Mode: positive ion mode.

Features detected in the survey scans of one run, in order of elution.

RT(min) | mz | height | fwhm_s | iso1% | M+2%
16.13 | 349.285 | 4.5e1 | 5 | - | -
16.13 | 596.472 | 3.8e1 | 6 | - | -
16.13 | 563.506 | 1.2e2 | 5 | - | -
16.13 | 626.538 | 1.0e2 | 10 | - | -
16.13 | 479.421 | 9.0e1 | 16 | - | -
16.13 | 513.401 | 8.0e1 | 4 | - | -
16.13 | 595.585 | 7.2e1 | 8 | - | -
16.13 | 514.410 | 5.0e1 | 6 | - | -
16.14 | 438.374 | 1.2e2 | 19 | - | -
16.14 | 505.432 | 9.1e1 | 12 | - | -
16.14 | 686.512 | 8.0e1 | 8 | - | -
16.14 | 421.345 | 7.5e1 | 17 | - | -
16.14 | 143.961 | 7.4e1 | 19 | - | -
16.14 | 623.607 | 6.8e1 | 19 | - | -
16.14 | 470.452 | 6.6e1 | 6 | - | -
16.14 | 461.367 | 6.5e1 | 5 | - | -
16.14 | 149.025 | 5.7e1 | 18 | - | -
16.14 | 668.594 | 5.6e1 | 5 | - | -
16.14 | 354.283 | 5.4e1 | 3 | - | -
16.14 | 368.302 | 5.0e1 | 8 | - | -
16.15 | 485.381 | 1.2e2 | 4 | - | -
16.15 | 506.455 | 1.2e2 | 31 | - | -
16.15 | 558.487 | 1.0e2 | 7 | - | -
16.15 | 527.419 | 9.7e1 | 7 | - | -
16.15 | 499.386 | 8.7e1 | 8 | - | -
16.15 | 684.588 | 8.6e1 | 5 | - | -
16.15 | 273.164 | 7.3e1 | 9 | - | -
16.15 | 707.483 | 5.2e1 | 6 | - | -
16.15 | 542.552 | 4.1e1 | 6 | - | -
16.15 | 458.353 | 3.8e1 | 5 | - | -
16.16 | 571.452 | 1.2e2 | 5 | - | -
16.16 | 634.602 | 1.2e2 | 11 | - | -
16.16 | 521.458 | 1.1e2 | 7 | - | -
16.16 | 648.621 | 1.1e2 | 13 | - | -
16.16 | 656.540 | 1.1e2 | 4 | - | -
16.16 | 424.360 | 1.0e2 | 9 | - | -
16.16 | 512.401 | 1.0e2 | 4 | - | -
16.16 | 504.431 | 9.7e1 | 6 | - | -
16.16 | 338.335 | 8.0e1 | 3 | - | -
16.16 | 449.371 | 7.8e1 | 17 | - | -
16.16 | 377.299 | 7.2e1 | 3 | - | -
16.16 | 464.409 | 7.1e1 | 4 | - | -
16.16 | 660.473 | 6.1e1 | 9 | - | -
16.16 | 433.339 | 6.1e1 | 19 | - | -
16.16 | 291.250 | 5.7e1 | 8 | - | -
16.16 | 541.537 | 5.2e1 | 8 | - | -
16.16 | 393.309 | 4.9e1 | 5 | - | -
16.16 | 610.173 | 4.2e1 | 5 | - | -
16.16 | 431.326 | 4.2e1 | 14 | - | -
16.16 | 920.694 | 4.0e1 | 4 | - | -
16.16 | 499.488 | 3.7e1 | 8 | - | -
16.16 | 695.552 | 3.7e1 | 5 | - | -
16.17 | 579.543 | 1.2e2 | 9 | - | -
16.17 | 598.510 | 9.6e1 | 5 | - | -
16.17 | 491.406 | 8.7e1 | 4 | - | -
16.17 | 453.397 | 8.0e1 | 10 | - | -
16.17 | 501.392 | 7.3e1 | 13 | - | -
16.17 | 371.277 | 5.9e1 | 11 | - | -
16.17 | 672.614 | 5.7e1 | 6 | - | -
16.17 | 663.444 | 5.7e1 | 5 | - | -
16.17 | 630.465 | 5.7e1 | 8 | - | -
16.17 | 653.277 | 4.9e1 | 5 | - | -
16.17 | 661.486 | 4.7e1 | 4 | - | -
16.17 | 528.539 | 4.5e1 | 5 | - | -
16.17 | 675.635 | 3.9e1 | 5 | - | -
16.17 | 145.954 | 3.5e1 | 2 | - | -
16.18 | 551.509 | 1.1e2 | 3 | - | -
16.18 | 603.548 | 9.0e1 | 11 | - | -
16.18 | 716.533 | 8.1e1 | 7 | - | -
16.18 | 435.356 | 7.9e1 | 11 | - | -
16.18 | 631.581 | 6.1e1 | 9 | - | -
16.18 | 533.359 | 5.2e1 | 7 | - | -
16.18 | 352.299 | 5.0e1 | 3 | - | -
16.18 | 409.341 | 4.4e1 | 7 | - | -
16.18 | 514.522 | 3.7e1 | 5 | - | -
16.19 | 466.408 | 1.0e2 | 10 | - | -
16.19 | 366.314 | 9.7e1 | 30 | - | -
16.19 | 746.547 | 8.6e1 | 18 | - | -
16.19 | 425.363 | 7.7e1 | 15 | - | -
16.19 | 450.387 | 7.4e1 | 16 | - | -
16.19 | 313.235 | 6.5e1 | 19 | - | -
16.19 | 652.653 | 6.3e1 | 12 | - | -
16.19 | 569.573 | 6.2e1 | 4 | - | -
16.19 | 484.479 | 6.1e1 | 14 | - | -
16.19 | 688.648 | 5.8e1 | 12 | - | -
16.19 | 217.105 | 5.5e1 | 15 | - | -
16.19 | 355.292 | 5.5e1 | 12 | - | -
16.19 | 474.387 | 5.5e1 | 8 | - | -
16.19 | 511.386 | 5.4e1 | 9 | - | -
16.19 | 223.989 | 4.9e1 | 7 | - | -
16.19 | 692.686 | 4.4e1 | 5 | - | -
16.19 | 268.229 | 4.2e1 | 5 | - | -
16.19 | 412.374 | 4.1e1 | 6 | - | -
16.19 | 322.288 | 3.9e1 | 6 | - | -
16.19 | 706.699 | 3.8e1 | 3 | - | -
16.19 | 602.538 | 1.3e2 | 4 | - | -
16.19 | 535.480 | 1.1e2 | 10 | - | -
16.19 | 319.294 | 1.0e2 | 7 | - | -
16.19 | 443.323 | 8.9e1 | 8 | - | -
16.19 | 629.540 | 7.9e1 | 5 | - | -
16.19 | 544.467 | 7.8e1 | 4 | - | -
16.19 | 627.517 | 6.9e1 | 5 | - | -
16.19 | 658.617 | 5.4e1 | 12 | - | -
16.20 | 636.617 | 1.1e2 | 5 | - | -
16.20 | 526.518 | 1.0e2 | 10 | - | -
16.20 | 518.453 | 9.8e1 | 15 | - | -
16.20 | 716.544 | 9.7e1 | 9 | - | -
16.20 | 478.416 | 8.9e1 | 12 | - | -
16.20 | 481.433 | 8.9e1 | 18 | - | -
16.20 | 377.291 | 8.3e1 | 9 | - | -
16.20 | 568.449 | 7.6e1 | 3 | - | -
16.20 | 540.425 | 7.3e1 | 6 | - | -
16.20 | 367.305 | 6.9e1 | 11 | - | -
16.20 | 699.581 | 6.5e1 | 5 | - | -
16.20 | 422.364 | 5.4e1 | 3 | - | -
16.20 | 711.584 | 5.1e1 | 5 | - | -
16.20 | 434.354 | 5.0e1 | 8 | - | -
16.20 | 688.503 | 4.6e1 | 3 | - | -
16.20 | 791.566 | 4.6e1 | 7 | - | -
16.20 | 282.276 | 3.6e1 | 6 | - | -
16.20 | 673.635 | 3.6e1 | 7 | - | -
16.21 | 445.313 | 1.3e2 | 7 | - | -
16.21 | 616.560 | 1.2e2 | 27 | 60 | -
16.21 | 656.551 | 1.2e2 | 4 | - | -
16.21 | 423.350 | 9.5e1 | 10 | - | -
16.21 | 449.373 | 8.0e1 | 3 | - | -
16.21 | 659.505 | 7.5e1 | 9 | - | -
16.21 | 497.463 | 7.2e1 | 10 | - | -
16.21 | 446.337 | 4.8e1 | 5 | - | -
16.21 | 322.293 | 4.3e1 | 8 | - | -
16.21 | 402.290 | 4.0e1 | 5 | - | -
16.22 | 608.593 | 1.4e2 | 21 | - | -
16.22 | 632.588 | 1.2e2 | 32 | - | -
16.22 | 630.575 | 9.6e1 | 8 | - | -
16.22 | 459.343 | 9.3e1 | 15 | - | -
16.22 | 557.439 | 9.3e1 | 8 | - | -
16.22 | 475.377 | 8.2e1 | 4 | - | -
16.22 | 559.462 | 8.1e1 | 9 | - | -
16.22 | 146.983 | 8.1e1 | 41 | - | -
16.22 | 703.539 | 6.9e1 | 12 | - | -
16.22 | 338.339 | 6.0e1 | 4 | - | -
16.22 | 672.503 | 5.8e1 | 5 | - | -
16.22 | 471.355 | 5.8e1 | 10 | - | -
16.22 | 371.282 | 5.3e1 | 5 | - | -
16.22 | 644.474 | 5.1e1 | 4 | - | -
16.22 | 674.487 | 5.0e1 | 4 | - | -
16.22 | 419.326 | 4.8e1 | 6 | - | -
16.23 | 529.413 | 1.3e2 | 22 | - | -
16.23 | 542.425 | 1.2e2 | 15 | - | -
16.23 | 563.514 | 1.2e2 | 11 | - | -
16.23 | 685.515 | 1.1e2 | 8 | - | -
16.23 | 587.485 | 1.1e2 | 6 | - | -
16.23 | 561.494 | 1.0e2 | 10 | - | -
16.23 | 596.585 | 9.5e1 | 5 | - | -
16.23 | 512.499 | 8.9e1 | 4 | - | -
16.23 | 581.568 | 8.6e1 | 9 | - | -
16.23 | 461.373 | 8.4e1 | 8 | - | -
16.23 | 635.606 | 8.1e1 | 10 | - | -
16.23 | 473.356 | 7.6e1 | 10 | - | -
16.23 | 644.592 | 7.3e1 | 6 | - | -
16.23 | 717.544 | 7.0e1 | 9 | - | -
16.23 | 676.649 | 6.7e1 | 9 | - | -
16.23 | 663.460 | 6.4e1 | 2 | - | -
16.23 | 476.400 | 6.2e1 | 7 | - | -
16.23 | 365.286 | 5.8e1 | 3 | - | -
16.23 | 433.342 | 5.6e1 | 5 | - | -
16.23 | 751.501 | 5.4e1 | 8 | - | -
16.23 | 528.532 | 4.4e1 | 5 | - | -
16.23 | 389.276 | 4.3e1 | 3 | - | -
16.23 | 494.797 | 3.7e1 | 5 | - | -
16.23 | 215.124 | 3.5e1 | 12 | - | -
16.24 | 584.480 | 1.1e2 | 5 | - | -
16.24 | 424.361 | 1.1e2 | 3 | - | -
16.24 | 487.365 | 9.6e1 | 13 | - | -
16.24 | 452.396 | 9.0e1 | 15 | - | -
16.24 | 451.384 | 8.1e1 | 15 | - | -
16.24 | 380.314 | 7.8e1 | 8 | - | -
16.24 | 511.489 | 7.7e1 | 3 | - | -
16.24 | 687.538 | 7.0e1 | 6 | - | -
16.24 | 486.392 | 6.0e1 | 5 | - | -
16.24 | 663.634 | 5.5e1 | 7 | - | -
16.24 | 707.463 | 5.4e1 | 3 | - | -
16.24 | 409.349 | 4.9e1 | 8 | - | -
16.24 | 556.442 | 1.2e2 | 6 | - | -
16.24 | 662.639 | 9.1e1 | 6 | - | -
16.24 | 558.477 | 9.0e1 | 12 | - | -
16.24 | 464.395 | 7.3e1 | 3 | - | -
16.24 | 672.621 | 6.5e1 | 5 | - | -
16.24 | 474.379 | 6.4e1 | 5 | - | -
16.24 | 569.565 | 6.1e1 | 4 | - | -
16.24 | 313.229 | 5.6e1 | 6 | - | -
16.24 | 397.335 | 5.5e1 | 4 | - | -
16.24 | 243.885 | 5.4e1 | 4 | - | -
16.24 | 728.542 | 5.4e1 | 4 | - | -
16.24 | 682.596 | 5.2e1 | 7 | - | -
16.24 | 102.076 | 3.8e1 | 6 | - | -
16.25 | 556.430 | 1.1e2 | 4 | - | -
16.25 | 551.517 | 1.1e2 | 9 | - | -
16.25 | 543.433 | 9.2e1 | 9 | - | -
16.25 | 513.395 | 8.7e1 | 6 | - | -
16.25 | 530.439 | 7.9e1 | 4 | - | -
16.25 | 515.415 | 7.5e1 | 5 | - | -
16.25 | 541.432 | 5.9e1 | 7 | - | -
16.25 | 704.685 | 4.8e1 | 5 | - | -
16.26 | 521.466 | 9.8e1 | 6 | - | -
16.26 | 504.440 | 9.2e1 | 8 | - | -
16.26 | 498.492 | 9.0e1 | 11 | - | -
16.26 | 603.543 | 9.0e1 | 7 | - | -
16.26 | 447.355 | 8.1e1 | 7 | - | -
16.26 | 399.305 | 7.7e1 | 8 | - | -
16.26 | 698.607 | 6.5e1 | 5 | - | -
16.26 | 597.494 | 5.6e1 | 5 | - | -
16.26 | 103.958 | 5.5e1 | 61 | - | -
16.26 | 652.655 | 5.3e1 | 9 | - | -
16.26 | 419.319 | 5.3e1 | 4 | - | -
16.26 | 688.520 | 5.2e1 | 3 | - | -
16.26 | 349.281 | 5.0e1 | 5 | - | -
16.26 | 706.687 | 4.5e1 | 5 | - | -
16.26 | 677.657 | 4.4e1 | 5 | - | -
16.26 | 577.387 | 4.2e1 | 3 | - | -
16.27 | 423.343 | 8.5e1 | 4 | - | -
16.27 | 511.480 | 8.4e1 | 4 | - | -
16.27 | 367.299 | 6.6e1 | 3 | - | -
16.27 | 664.657 | 6.4e1 | 5 | - | -
16.28 | 697.418 | 1.2e2 | 3 | - | -
16.28 | 574.515 | 1.2e2 | 10 | - | -
16.28 | 466.406 | 8.0e1 | 4 | - | -
16.28 | 497.475 | 5.8e1 | 9 | - | -
16.28 | 597.587 | 5.7e1 | 3 | - | -
16.28 | 527.531 | 3.6e1 | 6 | - | -
16.29 | 508.476 | 1.3e2 | 4 | - | -
16.29 | 540.435 | 6.2e1 | 3 | - | -
16.29 | 969.621 | 6.1e1 | 3 | - | -
16.29 | 513.506 | 3.6e1 | 4 | - | -
16.30 | 605.564 | 9.4e1 | 4 | - | -
16.30 | 533.471 | 5.7e1 | 6 | - | -
16.30 | 426.386 | 4.5e1 | 5 | - | -
16.30 | 1404.437 | 3.9e1 | 3 | - | -
16.30 | 646.273 | 1.0e2 | 4 | - | -
16.30 | 1251.494 | 9.8e1 | 4 | 97 | -
16.30 | 653.258 | 6.2e1 | 4 | - | -
16.30 | 688.256 | 5.8e1 | 5 | - | -
16.30 | 349.289 | 4.8e1 | 7 | - | -
16.31 | 678.271 | 1.4e2 | 6 | - | -
16.31 | 712.282 | 9.5e1 | 5 | - | -
16.31 | 696.281 | 9.0e1 | 5 | - | -
16.31 | 1215.048 | 7.9e1 | 3 | - | -
16.31 | 665.301 | 7.0e1 | 3 | - | -
16.31 | 1309.508 | 7.0e1 | 4 | - | -
16.31 | 1097.677 | 5.7e1 | 5 | - | -
16.31 | 724.278 | 4.9e1 | 3 | - | -
16.31 | 677.252 | 4.6e1 | 5 | - | -
16.32 | 637.257 | 1.0e2 | 6 | - | -
16.32 | 596.587 | 9.0e1 | 5 | - | -
16.32 | 710.282 | 8.5e1 | 5 | - | -
16.32 | 611.035 | 7.5e1 | 5 | - | -
16.32 | 713.271 | 7.1e1 | 3 | 72 | -
16.32 | 784.539 | 7.1e1 | 5 | - | -
16.32 | 611.744 | 7.0e1 | 4 | - | -
16.32 | 1269.477 | 6.8e1 | 5 | - | -
16.32 | 1244.535 | 6.8e1 | 4 | - | -
16.32 | 721.257 | 6.6e1 | 5 | - | -
16.32 | 683.261 | 5.9e1 | 3 | - | -
16.32 | 1254.530 | 5.4e1 | 3 | - | -
16.32 | 666.305 | 5.4e1 | 4 | - | -
16.32 | 965.693 | 5.1e1 | 4 | - | -
16.32 | 1095.656 | 4.9e1 | 5 | - | -
16.32 | 744.274 | 4.8e1 | 4 | - | -
16.32 | 1283.497 | 4.7e1 | 3 | - | -
16.32 | 652.272 | 4.6e1 | 2 | - | -
16.32 | 1292.530 | 4.6e1 | 3 | - | -
16.32 | 1109.669 | 4.4e1 | 4 | - | -
16.32 | 1318.522 | 4.3e1 | 3 | - | -
16.32 | 1301.536 | 4.2e1 | 4 | - | -
16.32 | 1143.734 | 3.9e1 | 4 | - | -
16.32 | 1123.696 | 3.7e1 | 4 | - | -
16.33 | 1227.514 | 1.4e2 | 5 | 110 | -
16.33 | 690.270 | 1.0e2 | 6 | - | -
16.33 | 685.268 | 1.0e2 | 4 | - | -
16.33 | 964.677 | 9.4e1 | 5 | - | -
16.33 | 654.256 | 8.9e1 | 7 | - | -
16.33 | 1293.513 | 7.7e1 | 3 | 74 | 99
16.33 | 728.278 | 7.2e1 | 4 | - | -
16.33 | 518.460 | 6.9e1 | 4 | - | -
16.33 | 664.299 | 6.9e1 | 5 | - | -
16.33 | 1311.513 | 6.8e1 | 3 | - | -
16.33 | 1284.510 | 6.3e1 | 3 | - | -
16.33 | 668.262 | 5.9e1 | 4 | - | -
16.33 | 274.132 | 5.5e1 | 4 | - | -
16.33 | 581.225 | 4.6e1 | 4 | - | -
16.33 | 1155.759 | 3.7e1 | 3 | - | -
16.34 | 611.534 | 9.5e1 | 5 | - | -
16.34 | 609.841 | 9.2e1 | 2 | - | -
16.34 | 527.420 | 8.3e1 | 4 | - | -
16.34 | 595.239 | 7.7e1 | 4 | - | -
16.34 | 1308.530 | 6.9e1 | 2 | - | -
16.34 | 680.284 | 6.6e1 | 2 | - | -
16.34 | 723.262 | 5.1e1 | 3 | - | -
16.34 | 1257.548 | 5.0e1 | 4 | - | -
16.35 | 648.307 | 1.0e2 | 3 | - | -
16.35 | 921.666 | 9.3e1 | 8 | - | -
16.35 | 717.258 | 6.4e1 | 4 | - | -
16.35 | 1099.678 | 4.7e1 | 3 | - | -
16.35 | 604.568 | 1.3e2 | 6 | - | -
16.35 | 610.045 | 1.2e2 | 5 | - | -
16.35 | 602.537 | 1.2e2 | 4 | - | -
16.35 | 1515.785 | 1.1e2 | 2 | 103 | -
16.35 | 651.270 | 8.2e1 | 8 | - | -
16.35 | 1537.774 | 6.6e1 | 3 | - | -
16.35 | 1125.707 | 3.8e1 | 5 | - | -
16.36 | 529.405 | 8.9e1 | 4 | - | -
16.36 | 648.625 | 8.2e1 | 5 | - | -
16.36 | 624.637 | 7.0e1 | 6 | - | -
16.36 | 661.229 | 4.5e1 | 5 | - | -
16.36 | 527.524 | 3.5e1 | 7 | - | -
16.37 | 583.579 | 5.0e1 | 10 | - | -
16.38 | 820.446 | 1.3e2 | 5 | - | -
16.38 | 335.275 | 1.2e2 | 44 | - | -
16.38 | 568.558 | 1.2e2 | 4 | - | -
16.38 | 970.581 | 1.2e2 | 5 | 78 | -
16.38 | 542.429 | 1.1e2 | 4 | - | -
16.38 | 565.524 | 1.1e2 | 3 | - | -
16.38 | 525.499 | 1.0e2 | 14 | - | -
16.38 | 595.579 | 9.0e1 | 7 | - | -
16.38 | 443.325 | 6.7e1 | 3 | - | -
16.38 | 1010.599 | 6.7e1 | 4 | - | -
16.38 | 667.546 | 3.8e1 | 4 | - | -
16.39 | 854.449 | 1.4e2 | 4 | - | -
16.39 | 522.491 | 1.2e2 | 6 | - | -
16.39 | 901.500 | 1.2e2 | 4 | 41 | -
16.39 | 947.489 | 1.2e2 | 5 | 59 | -
16.39 | 934.513 | 1.2e2 | 4 | - | -
16.39 | 905.460 | 1.0e2 | 4 | - | -
16.39 | 925.600 | 1.0e2 | 2 | - | -
16.39 | 894.486 | 9.9e1 | 4 | - | -
16.39 | 616.450 | 9.9e1 | 14 | - | -
16.39 | 526.525 | 9.7e1 | 11 | - | -
16.39 | 501.384 | 7.9e1 | 3 | - | -
16.39 | 882.448 | 7.3e1 | 3 | - | -
16.39 | 660.630 | 6.5e1 | 6 | - | -
16.39 | 495.459 | 6.1e1 | 7 | - | -
16.39 | 567.426 | 6.0e1 | 3 | - | -
16.39 | 509.474 | 6.0e1 | 3 | - | -
16.39 | 541.533 | 5.9e1 | 5 | - | -
16.39 | 997.583 | 5.7e1 | 4 | - | -
16.39 | 408.346 | 5.5e1 | 6 | - | -
16.39 | 352.301 | 5.0e1 | 6 | - | -
16.39 | 924.526 | 4.6e1 | 3 | - | -
16.39 | 899.438 | 4.3e1 | 3 | - | -
16.40 | 534.490 | 1.3e2 | 8 | - | -
16.40 | 702.522 | 1.2e2 | 6 | - | -
16.40 | 494.450 | 1.0e2 | 7 | - | -
16.40 | 894.474 | 9.7e1 | 5 | - | -
16.40 | 543.426 | 9.3e1 | 16 | - | -
16.40 | 633.565 | 8.9e1 | 4 | - | -
16.40 | 605.265 | 8.7e1 | 4 | - | -
16.40 | 865.439 | 8.6e1 | 3 | - | -
16.40 | 952.563 | 8.6e1 | 4 | 55 | -
16.40 | 505.431 | 8.3e1 | 19 | - | -
16.40 | 467.422 | 6.9e1 | 5 | - | -
16.40 | 568.454 | 6.9e1 | 3 | - | -
16.40 | 504.432 | 6.8e1 | 5 | - | -
16.40 | 336.297 | 6.5e1 | 3 | - | -
16.40 | 541.415 | 6.2e1 | 4 | - | -
16.40 | 655.526 | 5.6e1 | 4 | - | -
16.40 | 1009.603 | 5.0e1 | 2 | - | -
16.40 | 408.356 | 4.9e1 | 10 | - | -
16.41 | 531.419 | 1.2e2 | 7 | - | -
16.41 | 554.550 | 1.2e2 | 11 | - | -
16.41 | 485.380 | 1.2e2 | 9 | - | -
16.41 | 579.542 | 1.1e2 | 8 | - | -
16.41 | 593.559 | 1.1e2 | 10 | - | -
16.41 | 591.550 | 9.4e1 | 4 | - | -
16.41 | 746.543 | 9.3e1 | 7 | - | -
16.41 | 453.388 | 8.0e1 | 6 | - | -
16.41 | 530.433 | 7.8e1 | 10 | - | -
16.41 | 846.630 | 7.3e1 | 7 | - | -
16.41 | 464.404 | 7.2e1 | 12 | - | -
16.41 | 617.556 | 6.8e1 | 3 | - | -
16.41 | 498.491 | 6.3e1 | 5 | - | -
16.41 | 649.611 | 5.7e1 | 3 | - | -
16.41 | 533.351 | 5.1e1 | 11 | - | -
16.41 | 881.584 | 1.2e2 | 6 | - | -
16.41 | 441.357 | 1.2e2 | 21 | - | -
16.41 | 547.473 | 1.1e2 | 4 | - | -
16.41 | 546.480 | 1.1e2 | 7 | - | -
16.41 | 380.321 | 9.5e1 | 3 | - | -
16.41 | 558.469 | 9.0e1 | 6 | - | -
16.41 | 559.478 | 8.3e1 | 10 | - | -
16.41 | 423.341 | 8.2e1 | 3 | - | -
16.41 | 674.626 | 6.6e1 | 4 | - | -
16.41 | 890.652 | 6.2e1 | 8 | - | -
16.41 | 556.565 | 4.3e1 | 16 | - | -
16.41 | 541.541 | 4.0e1 | 4 | - | -
16.42 | 833.616 | 1.3e2 | 5 | 64 | -
16.42 | 881.596 | 1.1e2 | 8 | - | -
16.42 | 506.450 | 9.7e1 | 7 | - | -
16.42 | 646.595 | 9.5e1 | 9 | - | -
16.42 | 636.620 | 9.2e1 | 7 | - | -
16.42 | 517.431 | 7.9e1 | 6 | - | -
